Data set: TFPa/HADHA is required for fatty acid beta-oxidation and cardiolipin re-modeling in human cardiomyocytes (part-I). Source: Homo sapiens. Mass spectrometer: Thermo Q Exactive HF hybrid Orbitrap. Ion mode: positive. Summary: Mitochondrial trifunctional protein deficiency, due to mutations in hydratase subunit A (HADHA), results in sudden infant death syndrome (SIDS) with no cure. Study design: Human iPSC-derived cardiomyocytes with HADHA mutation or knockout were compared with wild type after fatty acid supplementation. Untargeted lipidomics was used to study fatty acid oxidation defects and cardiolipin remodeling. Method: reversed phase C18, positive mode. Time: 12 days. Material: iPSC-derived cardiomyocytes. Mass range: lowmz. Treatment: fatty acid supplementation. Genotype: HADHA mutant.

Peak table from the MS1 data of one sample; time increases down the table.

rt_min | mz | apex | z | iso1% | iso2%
5.19 | 132.138 | 4.4e5 | - | - | -
5.19 | 212.074 | 2.8e5 | - | - | -
5.20 | 324.217 | 1.6e6 | - | - | -
5.20 | 214.102 | 8.8e5 | - | - | -
5.20 | 217.089 | 7.6e5 | - | - | -
5.20 | 171.149 | 6.0e5 | - | - | -
5.20 | 236.074 | 5.0e5 | - | - | -
5.20 | 219.047 | 4.9e5 | - | - | -
5.20 | 300.145 | 3.9e5 | - | - | -
5.20 | 194.118 | 3.8e5 | - | - | -
5.20 | 436.342 | 3.5e5 | - | - | -
5.20 | 200.074 | 3.2e5 | - | - | -
5.20 | 352.249 | 2.5e5 | - | - | -
5.21 | 232.120 | 9.6e5 | - | - | -
5.21 | 214.099 | 6.3e5 | - | - | -
5.21 | 233.112 | 5.1e5 | - | - | -
5.21 | 139.123 | 3.1e5 | - | - | -
5.21 | 131.162 | 1.9e6 | - | - | -
5.21 | 886.631 | 1.4e6 | 1 | 74 | -
5.21 | 911.563 | 5.6e5 | - | - | -
5.21 | 209.081 | 5.4e5 | - | - | -
5.21 | 180.159 | 4.2e5 | - | - | -
5.21 | 281.165 | 4.0e5 | - | - | -
5.22 | 915.596 | 1.7e6 | 1 | 55 | 26
5.22 | 816.587 | 8.5e5 | 1 | 66 | -
5.22 | 762.601 | 7.9e5 | 1 | 57 | -
5.22 | 752.556 | 4.9e5 | - | - | -
5.23 | 164.136 | 4.1e5 | - | - | -
5.23 | 130.162 | 2.2e5 | - | - | -
5.23 | 753.589 | 2.7e6 | 1 | 58 | -
5.23 | 198.648 | 2.0e6 | - | - | -
5.23 | 198.654 | 1.3e6 | - | - | -
5.23 | 198.899 | 1.1e6 | - | - | -
5.23 | 198.904 | 7.0e5 | - | - | -
5.23 | 708.010 | 5.3e5 | - | - | -
5.24 | 183.149 | 2.3e6 | - | - | -
5.24 | 674.511 | 8.7e5 | 1 | 60 | -
5.24 | 756.394 | 5.4e5 | - | - | -
5.26 | 182.903 | 3.2e6 | 2 | 11 | -
5.26 | 183.154 | 1.4e6 | - | - | -
5.26 | 747.512 | 9.0e5 | - | - | -
5.26 | 502.292 | 7.8e5 | - | - | -
5.26 | 183.400 | 6.5e5 | - | - | -
5.27 | 203.153 | 2.4e5 | - | - | -
5.27 | 202.897 | 1.9e6 | - | - | -
5.27 | 484.282 | 1.5e6 | - | - | -
5.27 | 725.590 | 1.4e6 | - | - | -
5.27 | 196.148 | 1.1e6 | - | - | -
5.27 | 202.903 | 1.1e6 | - | - | -
5.28 | 181.379 | 3.1e6 | - | - | -
5.28 | 202.652 | 2.6e6 | - | - | -
5.28 | 821.623 | 2.3e6 | - | - | -
5.28 | 181.384 | 2.2e6 | - | - | -
5.28 | 583.508 | 1.9e6 | 1 | 57 | -
5.28 | 725.456 | 1.9e6 | - | - | -
5.28 | 746.510 | 1.8e6 | - | - | -
5.28 | 196.143 | 1.8e6 | - | - | -
5.28 | 304.207 | 1.2e6 | - | - | -
5.28 | 579.534 | 1.0e6 | - | - | -
5.28 | 798.599 | 9.6e5 | 1 | 32 | -
5.28 | 196.394 | 8.7e5 | - | - | -
5.28 | 181.630 | 7.0e5 | - | - | -
5.28 | 196.399 | 5.4e5 | - | - | -
5.29 | 181.635 | 3.6e5 | - | - | -
5.31 | 304.213 | 1.4e6 | - | - | -
5.31 | 184.140 | 1.9e6 | - | - | -
5.31 | 741.090 | 1.2e6 | - | - | -
5.31 | 734.205 | 1.1e6 | - | - | -
5.32 | 740.072 | 2.6e6 | - | - | -
5.32 | 729.129 | 2.5e6 | - | - | -
5.32 | 756.552 | 2.2e6 | 1 | 31 | -
5.32 | 759.494 | 1.2e6 | - | - | -
5.32 | 730.119 | 1.1e6 | - | - | -
5.33 | 710.852 | 1.2e6 | - | - | -
5.34 | 882.606 | 2.9e6 | 1 | 68 | -
5.34 | 187.883 | 1.4e6 | - | - | -
5.34 | 865.579 | 1.3e6 | 1 | 65 | -
5.35 | 187.632 | 3.2e6 | - | - | -
5.35 | 187.638 | 2.0e6 | - | - | -
5.35 | 187.888 | 1.1e6 | - | - | -
5.36 | 764.542 | 1.9e6 | - | - | -
5.36 | 783.571 | 1.5e6 | - | - | -
5.39 | 125.000 | 1.9e6 | - | - | -
5.39 | 765.599 | 1.6e6 | - | - | -
5.39 | 190.895 | 5.2e5 | - | - | -
5.41 | 760.206 | 2.2e6 | - | - | -
5.41 | 787.940 | 1.5e6 | - | - | -
5.42 | 766.381 | 3.2e6 | - | - | -
5.42 | 304.213 | 1.7e6 | - | - | -
5.43 | 197.641 | 5.2e5 | - | - | -
5.44 | 798.601 | 1.8e6 | - | - | -
5.44 | 197.636 | 6.4e5 | - | - | -
5.45 | 202.652 | 2.5e6 | - | - | -
5.45 | 202.897 | 2.0e6 | - | - | -
5.45 | 202.903 | 1.2e6 | - | - | -
5.45 | 606.553 | 1.0e6 | - | - | -
5.47 | 832.584 | 1.1e6 | - | - | -
5.47 | 203.149 | 3.6e5 | - | - | -
5.47 | 728.550 | 8.9e5 | - | - | -
5.48 | 605.550 | 2.9e6 | - | - | -
